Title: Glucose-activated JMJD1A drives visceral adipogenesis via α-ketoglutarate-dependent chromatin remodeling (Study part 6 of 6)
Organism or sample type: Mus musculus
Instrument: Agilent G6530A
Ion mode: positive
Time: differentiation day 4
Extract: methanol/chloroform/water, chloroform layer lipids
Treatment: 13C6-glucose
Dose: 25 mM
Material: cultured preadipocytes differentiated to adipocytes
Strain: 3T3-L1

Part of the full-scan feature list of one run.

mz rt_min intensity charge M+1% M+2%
142.121 10.87 2.2e2 - - -
311.257 10.88 6.8e2 1 32 -
712.526 10.88 6.0e2 1 44 -
1537.129 10.88 5.4e2 1 54 -
756.564 10.88 3.9e2 - - -
1462.084 10.88 3.8e2 1 57 -
777.568 10.88 3.4e2 - - -
286.240 10.88 2.9e2 - - -
101.108 10.89 4.2e2 - - -
846.655 10.89 3.2e2 1 55 -
690.536 10.89 2.8e2 - - -
850.783 10.89 2.2e2 - - -
539.466 10.90 6.6e2 1 37 -
1500.073 10.90 4.7e2 1 124 56
219.175 10.90 3.4e2 - - -
754.557 10.90 2.8e2 - - -
809.649 10.90 2.7e2 - - -
1463.093 10.91 2.2e2 - - -
283.231 10.92 3.6e2 - - -
174.127 10.92 3.4e2 - - -
693.988 10.92 2.2e2 - - -
1494.085 10.94 5.6e2 1 92 61
177.112 10.94 2.3e2 - - -
782.597 10.94 2.2e2 - - -
1530.148 10.95 2.8e2 1 79 51
109.075 10.95 2.3e2 - - -
388.267 10.95 2.2e2 - - -
365.356 10.96 3.8e2 - - -
730.538 10.96 3.1e2 - - -
780.578 10.96 3.0e2 1 55 -
723.605 10.96 2.8e2 - - -
1463.070 10.96 2.2e2 - - -
313.272 10.97 4.5e2 - - -
283.224 10.97 3.3e2 - - -
406.216 10.97 3.3e2 - - -
448.282 10.97 3.2e2 - - -
314.276 10.97 2.6e2 - - -
155.109 10.97 2.5e2 - - -
362.342 10.98 2.9e2 - - -
122.097 10.98 2.7e2 - - -
185.116 10.98 2.5e2 - - -
163.131 10.99 3.6e2 - - -
269.212 10.99 3.5e2 - - -
205.146 10.99 2.7e2 - - -
428.382 10.99 2.6e2 - - -
125.071 10.99 2.3e2 - - -
437.342 10.99 2.2e2 - - -
187.128 11.00 6.3e2 - - -
758.569 11.00 5.7e2 - - -
1488.098 11.00 4.2e2 1 106 38
203.127 11.00 2.6e2 - - -
754.572 11.00 2.5e2 - - -
209.198 11.00 2.4e2 - - -
799.602 11.01 4.5e2 - - -
226.200 11.01 3.0e2 - - -
419.317 11.01 2.6e2 - - -
269.215 11.02 4.8e2 - - -
111.090 11.02 3.3e2 - - -
114.111 11.02 3.0e2 - - -
1518.138 11.02 2.8e2 1 94 71
141.091 11.02 2.6e2 - - -
188.132 11.02 2.5e2 - - -
603.535 11.02 2.2e2 - - -
426.366 11.04 4.0e2 - - -
401.290 11.04 3.6e2 - - -
1490.121 11.04 2.6e2 1 39 -
219.171 11.04 2.1e2 - - -
280.164 11.05 3.3e2 - - -
107.071 11.05 2.8e2 - - -
564.533 11.05 2.8e2 - - -
153.093 11.05 2.5e2 - - -
472.433 11.05 2.4e2 - - -
706.538 11.05 2.3e2 - - -
101.110 11.06 3.5e2 - - -
715.545 11.06 3.4e2 - - -
778.571 11.07 6.6e2 - - -
546.521 11.07 3.2e2 1 40 -
809.640 11.07 3.1e2 - - -
105.067 11.08 3.0e2 - - -
308.295 11.08 2.7e2 - - -
1520.145 11.08 2.6e2 1 45 42
809.655 11.08 2.6e2 - - -
235.169 11.08 2.3e2 - - -
739.541 11.09 4.1e2 - - -
546.525 11.09 4.0e2 1 32 -
226.200 11.09 3.8e2 - - -
127.112 11.09 3.0e2 - - -
797.624 11.10 5.5e2 - - -
714.543 11.11 7.9e2 - - -
311.314 11.11 4.2e2 - - -
924.012 11.11 2.6e2 - - -
139.120 11.11 2.6e2 - - -
101.108 11.12 5.6e2 - - -
241.214 11.12 3.0e2 - - -
133.087 11.12 2.9e2 - - -
824.610 11.12 2.6e2 - - -
248.164 11.12 2.4e2 - - -
716.545 11.12 2.2e2 - - -
177.113 11.13 2.2e2 - - -
174.130 11.16 3.0e2 - - -
